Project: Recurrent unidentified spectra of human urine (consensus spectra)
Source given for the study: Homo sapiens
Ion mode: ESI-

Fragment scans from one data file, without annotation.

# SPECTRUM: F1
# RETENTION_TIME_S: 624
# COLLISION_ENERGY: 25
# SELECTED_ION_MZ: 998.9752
m/z, Relative intensity
230.0105, 11
434.9935, 15
506.0999, 100
507.1030, 17
536.9324, 21
586.0569, 47
587.0598, 9
$$$$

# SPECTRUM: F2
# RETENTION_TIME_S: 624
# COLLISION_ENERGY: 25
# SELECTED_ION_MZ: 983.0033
m/z, Relative intensity
230.0106, 30
419.0211, 24
498.9780, 100
499.9810, 12
650.0417, 5
$$$$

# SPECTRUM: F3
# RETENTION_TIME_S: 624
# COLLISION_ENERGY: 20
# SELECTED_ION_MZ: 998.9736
m/z, Relative intensity
230.0105, 12
434.9934, 10
506.0999, 27
514.9501, 13
536.9324, 38
537.9344, 5
586.0570, 100
587.0598, 19
666.0139, 24
667.0168, 5
$$$$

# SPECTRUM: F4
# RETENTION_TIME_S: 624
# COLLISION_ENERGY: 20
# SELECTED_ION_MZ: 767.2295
m/z, Relative intensity
369.0830, 6
375.1275, 100
$$$$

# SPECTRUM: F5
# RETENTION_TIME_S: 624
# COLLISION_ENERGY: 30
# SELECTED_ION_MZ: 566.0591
m/z, Relative intensity
113.0231, 12
137.0232, 8
150.0548, 6
230.0118, 100
231.0154, 7
251.9939, 9
$$$$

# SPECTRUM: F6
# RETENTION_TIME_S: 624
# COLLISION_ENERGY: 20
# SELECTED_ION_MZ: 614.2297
m/z, Relative intensity
120.0124, 18
399.1666, 19
421.1474, 3
493.2084, 100
614.2282, 12
$$$$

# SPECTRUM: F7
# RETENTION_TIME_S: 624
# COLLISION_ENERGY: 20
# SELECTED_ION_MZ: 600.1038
m/z, Relative intensity
150.0546, 4
230.0116, 100
231.0152, 6
448.0026, 4
450.0183, 3
$$$$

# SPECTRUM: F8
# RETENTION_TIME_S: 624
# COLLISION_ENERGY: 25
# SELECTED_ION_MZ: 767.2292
m/z, Relative intensity
369.0834, 3
375.1274, 100
$$$$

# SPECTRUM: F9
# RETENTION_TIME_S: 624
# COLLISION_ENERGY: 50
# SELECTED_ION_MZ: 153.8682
m/z, Relative intensity
79.9565, 12
96.9596, 100
106.9432, 84
107.0373, 36
108.0212, 33
108.0405, 77
109.0410, 18
110.0444, 61
118.8992, 80
153.8680, 23
$$$$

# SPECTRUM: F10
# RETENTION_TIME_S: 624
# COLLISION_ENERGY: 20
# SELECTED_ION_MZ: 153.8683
m/z, Relative intensity
96.9596, 2
106.9432, 2
107.0372, 8
108.0406, 4
109.0290, 3
109.0409, 1
109.0649, 1
110.0444, 3
138.0319, 1
153.8681, 100
$$$$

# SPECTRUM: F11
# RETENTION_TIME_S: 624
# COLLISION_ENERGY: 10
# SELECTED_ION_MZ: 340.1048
m/z, Relative intensity
113.0244, 3
114.0273, 1
164.0431, 1
175.0251, 1
273.0077, 1
273.0919, 2
292.0512, 1
293.9865, 1
294.9900, 1
340.1040, 100
$$$$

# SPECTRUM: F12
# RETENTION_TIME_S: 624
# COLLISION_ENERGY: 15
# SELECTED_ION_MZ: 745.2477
m/z, Relative intensity
353.1457, 100
369.0831, 8
$$$$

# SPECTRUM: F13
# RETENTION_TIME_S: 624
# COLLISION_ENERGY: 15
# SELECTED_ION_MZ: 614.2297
m/z, Relative intensity
120.0123, 7
399.1661, 7
493.2083, 100
614.2276, 55
$$$$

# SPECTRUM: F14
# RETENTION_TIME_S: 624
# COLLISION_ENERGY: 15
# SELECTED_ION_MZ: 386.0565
m/z, Relative intensity
113.0241, 1
175.0245, 1
204.9813, 1
216.9814, 2
306.0987, 1
386.0556, 100
$$$$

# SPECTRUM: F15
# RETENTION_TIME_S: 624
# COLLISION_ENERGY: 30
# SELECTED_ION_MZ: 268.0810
m/z, Relative intensity
76.0224, 4
96.9600, 5
126.9048, 5
142.0872, 17
180.0643, 20
188.0718, 12
206.0799, 18
208.0592, 100
250.0700, 6
268.0807, 7
$$$$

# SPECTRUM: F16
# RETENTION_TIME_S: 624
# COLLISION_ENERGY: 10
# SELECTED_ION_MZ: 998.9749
m/z, Relative intensity
230.0116, 27
483.0140, 13
514.9515, 9
666.0151, 67
667.0178, 12
745.9718, 100
746.9752, 23
767.9540, 59
768.9565, 12
998.9742, 19
$$$$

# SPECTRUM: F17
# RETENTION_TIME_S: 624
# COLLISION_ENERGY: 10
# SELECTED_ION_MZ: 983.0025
m/z, Relative intensity
230.0113, 43
483.0132, 6
729.9991, 100
731.0027, 17
983.0013, 30
$$$$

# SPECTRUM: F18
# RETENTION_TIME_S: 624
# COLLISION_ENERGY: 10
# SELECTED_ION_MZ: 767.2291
m/z, Relative intensity
353.1453, 4
369.0829, 57
375.1273, 100
767.2253, 7
$$$$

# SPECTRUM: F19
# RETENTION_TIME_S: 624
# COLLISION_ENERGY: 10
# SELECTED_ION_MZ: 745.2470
m/z, Relative intensity
353.1454, 100
369.0829, 18
$$$$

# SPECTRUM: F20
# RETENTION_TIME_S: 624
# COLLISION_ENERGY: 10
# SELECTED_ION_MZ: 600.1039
m/z, Relative intensity
230.0120, 100
231.0151, 5
450.0167, 3
$$$$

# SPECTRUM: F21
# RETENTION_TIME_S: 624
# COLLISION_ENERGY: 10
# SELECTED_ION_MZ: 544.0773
m/z, Relative intensity
230.0121, 100
231.0156, 6
498.9798, 12
$$$$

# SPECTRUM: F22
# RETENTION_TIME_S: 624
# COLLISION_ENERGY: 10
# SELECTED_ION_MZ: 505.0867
m/z, Relative intensity
112.9855, 67
437.0978, 99
505.0861, 100
$$$$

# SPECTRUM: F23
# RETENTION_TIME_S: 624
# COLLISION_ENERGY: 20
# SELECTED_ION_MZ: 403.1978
m/z, Relative intensity
113.0234, 7
175.0239, 3
230.0120, 4
252.7771, 6
254.8327, 3
275.9281, 23
313.9647, 8
323.9251, 6
359.0589, 10
403.1968, 100
$$$$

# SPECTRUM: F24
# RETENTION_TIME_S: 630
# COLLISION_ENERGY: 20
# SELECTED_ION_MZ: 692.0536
m/z, Relative intensity
230.0115, 100
231.0150, 6
$$$$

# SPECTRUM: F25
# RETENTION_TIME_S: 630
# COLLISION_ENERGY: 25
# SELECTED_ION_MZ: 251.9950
m/z, Relative intensity
126.9044, 6
132.0449, 4
134.0241, 5
149.0477, 100
150.0528, 4
188.0325, 7
205.9906, 4
251.9946, 53
$$$$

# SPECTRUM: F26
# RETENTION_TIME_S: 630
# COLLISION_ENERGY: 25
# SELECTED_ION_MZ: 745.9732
m/z, Relative intensity
230.0114, 13
434.9942, 7
506.1008, 100
507.1038, 19
586.0579, 11
$$$$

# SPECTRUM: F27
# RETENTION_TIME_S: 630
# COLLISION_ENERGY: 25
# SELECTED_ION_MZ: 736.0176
m/z, Relative intensity
230.0114, 100
231.0149, 6
483.0139, 8
$$$$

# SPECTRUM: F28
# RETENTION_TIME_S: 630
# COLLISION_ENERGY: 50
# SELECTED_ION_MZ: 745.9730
m/z, Relative intensity
150.0542, 80
230.0112, 18
313.0267, 9
327.0423, 5
331.0373, 8
355.0373, 34
356.0423, 6
373.0478, 30
506.1007, 100
507.1037, 20
$$$$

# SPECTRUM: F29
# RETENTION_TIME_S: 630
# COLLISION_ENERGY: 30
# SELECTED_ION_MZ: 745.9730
m/z, Relative intensity
230.0113, 13
434.9941, 4
506.1008, 100
507.1038, 19
$$$$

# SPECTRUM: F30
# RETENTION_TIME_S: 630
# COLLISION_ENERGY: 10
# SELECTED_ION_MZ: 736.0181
m/z, Relative intensity
230.0119, 9
483.0144, 100
484.0174, 12
736.0168, 4
$$$$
